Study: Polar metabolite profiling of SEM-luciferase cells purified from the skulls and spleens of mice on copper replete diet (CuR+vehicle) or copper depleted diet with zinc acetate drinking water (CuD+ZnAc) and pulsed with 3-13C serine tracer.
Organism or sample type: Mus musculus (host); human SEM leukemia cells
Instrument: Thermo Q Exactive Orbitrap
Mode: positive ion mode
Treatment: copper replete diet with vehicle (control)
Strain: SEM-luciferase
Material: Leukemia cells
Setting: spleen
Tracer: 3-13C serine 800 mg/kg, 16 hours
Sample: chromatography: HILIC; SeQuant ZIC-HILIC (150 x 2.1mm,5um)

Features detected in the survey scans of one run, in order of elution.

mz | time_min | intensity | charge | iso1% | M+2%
175.071 | 9.86 | 8.0e5 | - | - | -
358.081 | 9.86 | 3.5e5 | - | - | -
299.958 | 9.86 | 3.0e5 | - | - | -
263.068 | 9.86 | 2.2e5 | - | - | -
681.450 | 9.86 | 2.0e5 | - | - | -
513.944 | 9.86 | 1.9e5 | - | - | -
254.102 | 9.86 | 1.8e5 | - | - | -
141.018 | 9.86 | 1.8e5 | - | - | -
475.066 | 9.86 | 1.6e5 | - | - | -
332.047 | 9.86 | 1.5e5 | - | - | -
334.076 | 9.86 | 1.2e5 | - | - | -
278.089 | 9.86 | 1.2e5 | - | - | -
148.096 | 9.86 | 1.2e5 | - | - | -
201.964 | 9.86 | 1.1e5 | - | - | -
370.149 | 9.86 | 1.1e5 | - | - | -
476.064 | 9.88 | 3.8e5 | - | - | -
422.956 | 9.88 | 3.5e5 | - | - | -
466.067 | 9.88 | 3.3e5 | - | - | -
379.917 | 9.88 | 2.6e5 | - | - | -
89.115 | 9.88 | 2.5e5 | - | - | -
283.958 | 9.88 | 2.5e5 | - | - | -
217.079 | 9.88 | 2.3e5 | - | - | -
491.978 | 9.88 | 2.3e5 | - | - | -
400.954 | 9.88 | 2.1e5 | - | - | -
502.915 | 9.88 | 2.1e5 | - | - | -
242.171 | 9.88 | 1.8e5 | - | - | -
234.104 | 9.88 | 1.8e5 | - | - | -
457.900 | 9.88 | 1.7e5 | - | - | -
71.939 | 9.88 | 1.7e5 | - | - | -
326.050 | 9.88 | 1.7e5 | - | - | -
135.101 | 9.88 | 1.6e5 | - | - | -
459.876 | 9.88 | 1.5e5 | - | - | -
106.086 | 9.88 | 1.4e5 | - | - | -
402.982 | 9.88 | 1.4e5 | - | - | -
443.917 | 9.88 | 1.3e5 | - | - | -
180.065 | 9.88 | 1.2e5 | - | - | -
432.255 | 9.88 | 1.1e5 | - | - | -
203.006 | 9.90 | 4.4e5 | - | - | -
606.063 | 9.90 | 3.1e5 | - | - | -
300.972 | 9.90 | 2.3e5 | - | - | -
357.917 | 9.90 | 2.1e5 | - | - | -
350.310 | 9.90 | 1.7e5 | - | - | -
260.069 | 9.90 | 1.6e5 | - | - | -
286.239 | 9.92 | 5.3e5 | - | - | -
307.054 | 9.92 | 3.2e5 | - | - | -
844.407 | 9.92 | 2.2e5 | - | - | -
221.014 | 9.92 | 1.9e5 | - | - | -
158.080 | 9.92 | 1.8e5 | - | - | -
401.896 | 9.92 | 1.6e5 | - | - | -
222.109 | 9.92 | 1.5e5 | - | - | -
310.100 | 9.92 | 1.4e5 | - | - | -
167.081 | 9.92 | 1.4e5 | - | - | -
264.083 | 9.92 | 1.4e5 | - | - | -
665.432 | 9.92 | 1.3e5 | - | - | -
104.104 | 9.94 | 7.1e5 | - | - | -
248.082 | 9.94 | 3.8e5 | - | - | -
402.034 | 9.94 | 3.4e5 | - | - | -
424.066 | 9.94 | 2.8e5 | - | - | -
319.147 | 9.94 | 2.3e5 | - | - | -
245.188 | 9.94 | 1.6e5 | - | - | -
245.107 | 9.94 | 1.6e5 | - | - | -
414.862 | 9.94 | 1.5e5 | - | - | -
150.127 | 9.94 | 1.4e5 | - | - | -
124.039 | 9.94 | 1.3e5 | - | - | -
216.193 | 9.94 | 1.2e5 | - | - | -
424.341 | 9.94 | 1.2e5 | - | - | -
247.082 | 9.94 | 1.2e5 | - | - | -
420.296 | 9.94 | 1.1e5 | - | - | -
211.069 | 9.94 | 1.1e5 | - | - | -
305.098 | 9.96 | 1.6e5 | - | - | -
142.947 | 9.98 | 6.2e5 | - | - | -
243.020 | 9.98 | 2.7e5 | - | - | -
283.010 | 9.98 | 2.5e5 | - | - | -
178.070 | 9.98 | 2.0e5 | - | - | -
200.127 | 9.98 | 1.5e5 | - | - | -
290.136 | 9.99 | 2.7e5 | - | - | -
128.034 | 9.99 | 2.0e5 | - | - | -
357.039 | 9.99 | 1.8e5 | - | - | -
428.059 | 9.99 | 1.5e5 | - | - | -
489.332 | 9.99 | 1.2e5 | - | - | -
193.001 | 9.99 | 1.2e5 | - | - | -
360.042 | 10.01 | 1.7e5 | - | - | -
184.084 | 10.01 | 1.6e5 | - | - | -
155.044 | 10.01 | 1.2e5 | - | - | -
184.064 | 10.03 | 3.5e5 | - | - | -
210.074 | 10.03 | 1.4e5 | - | - | -
184.006 | 10.03 | 1.2e5 | - | - | -
263.080 | 10.05 | 1.4e6 | - | - | -
350.055 | 10.05 | 3.5e5 | - | - | -
262.132 | 10.05 | 3.1e5 | - | - | -
300.027 | 10.05 | 2.7e5 | - | - | -
723.480 | 10.05 | 2.1e5 | - | - | -
667.088 | 10.05 | 1.8e5 | - | - | -
468.361 | 10.05 | 1.4e5 | - | - | -
158.117 | 10.05 | 1.3e5 | - | - | -
280.153 | 10.05 | 1.3e5 | - | - | -
368.063 | 10.05 | 1.2e5 | - | - | -
145.049 | 10.05 | 1.2e5 | - | - | -
419.059 | 10.05 | 1.2e5 | - | - | -
410.352 | 10.07 | 5.2e5 | - | - | -
276.146 | 10.07 | 4.6e5 | - | - | -
174.039 | 10.07 | 2.7e5 | - | - | -
570.424 | 10.07 | 2.1e5 | - | - | -
386.074 | 10.07 | 1.9e5 | - | - | -
200.031 | 10.07 | 1.9e5 | - | - | -
73.076 | 10.07 | 1.5e5 | - | - | -
304.150 | 10.07 | 1.4e5 | - | - | -
358.351 | 10.07 | 1.4e5 | - | - | -
180.065 | 10.07 | 1.3e5 | - | - | -
207.016 | 10.07 | 1.3e5 | - | - | -
711.987 | 10.07 | 1.2e5 | - | - | -
378.084 | 10.07 | 1.1e5 | - | - | -
271.037 | 10.07 | 1.1e5 | - | - | -
142.049 | 10.07 | 9.8e4 | - | - | -
152.034 | 10.07 | 9.6e4 | - | - | -
245.051 | 10.09 | 5.3e5 | - | - | -
472.310 | 10.09 | 1.3e5 | - | - | -
104.110 | 10.11 | 5.2e5 | - | - | -
156.029 | 10.11 | 1.3e5 | - | - | -
328.096 | 10.11 | 1.2e5 | - | - | -
368.297 | 10.11 | 1.1e5 | - | - | -
721.474 | 10.13 | 1.2e6 | - | - | -
522.169 | 10.13 | 3.8e5 | - | - | -
277.046 | 10.13 | 3.3e5 | - | - | -
435.194 | 10.13 | 2.4e5 | - | - | -
470.024 | 10.13 | 1.9e5 | - | - | -
610.035 | 10.13 | 1.6e5 | - | - | -
178.992 | 10.13 | 1.4e5 | - | - | -
189.195 | 10.13 | 1.2e5 | - | - | -
126.127 | 10.13 | 1.1e5 | - | - | -
382.045 | 10.13 | 1.1e5 | - | - | -
210.183 | 10.13 | 1.0e5 | - | - | -
148.079 | 10.13 | 9.8e4 | - | - | -
342.087 | 10.15 | 9.2e5 | 1 | 17 | -
347.042 | 10.15 | 3.9e5 | - | - | -
393.083 | 10.15 | 3.3e5 | - | - | -
119.085 | 10.15 | 2.2e5 | - | - | -
370.116 | 10.15 | 2.1e5 | - | - | -
322.099 | 10.15 | 2.0e5 | - | - | -
729.073 | 10.15 | 1.9e5 | - | - | -
294.072 | 10.15 | 1.7e5 | - | - | -
305.039 | 10.15 | 1.6e5 | - | - | -
134.027 | 10.15 | 1.6e5 | - | - | -
208.168 | 10.15 | 1.5e5 | - | - | -
577.380 | 10.15 | 1.5e5 | - | - | -
614.450 | 10.15 | 1.3e5 | - | - | -
96.044 | 10.15 | 1.0e5 | - | - | -
188.127 | 10.15 | 9.7e4 | - | - | -
868.110 | 10.17 | 3.6e5 | - | - | -
227.052 | 10.17 | 2.3e5 | - | - | -
168.157 | 10.17 | 1.7e5 | - | - | -
893.099 | 10.17 | 1.7e5 | - | - | -
261.029 | 10.17 | 1.5e5 | - | - | -
506.224 | 10.17 | 1.3e5 | - | - | -
143.045 | 10.17 | 1.1e5 | - | - | -
469.021 | 10.19 | 1.0e6 | - | - | -
447.009 | 10.19 | 1.3e5 | - | - | -
203.061 | 10.19 | 1.1e5 | - | - | -
420.296 | 10.21 | 1.1e5 | - | - | -
260.107 | 10.21 | 9.5e4 | - | - | -
259.037 | 10.21 | 8.8e4 | - | - | -
504.935 | 10.22 | 9.8e5 | 1 | 22 | -
631.116 | 10.22 | 8.1e5 | 1 | 28 | -
499.993 | 10.22 | 4.5e5 | - | - | -
482.967 | 10.22 | 4.1e5 | - | - | -
315.068 | 10.22 | 3.9e5 | - | - | -
602.908 | 10.22 | 2.9e5 | - | - | -
184.027 | 10.22 | 2.8e5 | - | - | -
437.067 | 10.22 | 2.7e5 | - | - | -
521.959 | 10.22 | 2.4e5 | - | - | -
73.076 | 10.22 | 1.4e5 | - | - | -
869.112 | 10.22 | 1.3e5 | - | - | -
645.951 | 10.22 | 1.2e5 | - | - | -
189.178 | 10.22 | 1.2e5 | - | - | -
276.062 | 10.22 | 1.1e5 | - | - | -
267.188 | 10.22 | 9.8e4 | - | - | -
234.144 | 10.22 | 9.7e4 | - | - | -
213.214 | 10.22 | 9.3e4 | - | - | -
512.383 | 10.22 | 9.2e4 | - | - | -
332.047 | 10.22 | 8.9e4 | - | - | -
545.959 | 10.24 | 5.0e5 | - | - | -
219.002 | 10.24 | 2.6e5 | - | - | -
318.068 | 10.24 | 1.8e5 | - | - | -
166.097 | 10.24 | 8.8e4 | - | - | -
287.030 | 10.26 | 1.0e5 | - | - | -
237.011 | 10.28 | 1.7e5 | - | - | -
267.076 | 10.28 | 1.4e5 | - | - | -
313.055 | 10.30 | 1.7e5 | - | - | -
378.084 | 10.30 | 1.6e5 | - | - | -
171.005 | 10.30 | 1.3e5 | - | - | -
199.143 | 10.30 | 1.2e5 | - | - | -
353.308 | 10.30 | 1.1e5 | - | - | -
216.084 | 10.30 | 9.8e4 | - | - | -
388.011 | 10.32 | 2.5e5 | - | - | -
324.203 | 10.32 | 1.5e5 | - | - | -
205.080 | 10.34 | 3.4e5 | - | - | -
313.018 | 10.34 | 2.0e5 | - | - | -
393.991 | 10.34 | 1.7e5 | - | - | -
346.108 | 10.34 | 1.4e5 | - | - | -
340.071 | 10.34 | 1.4e5 | - | - | -
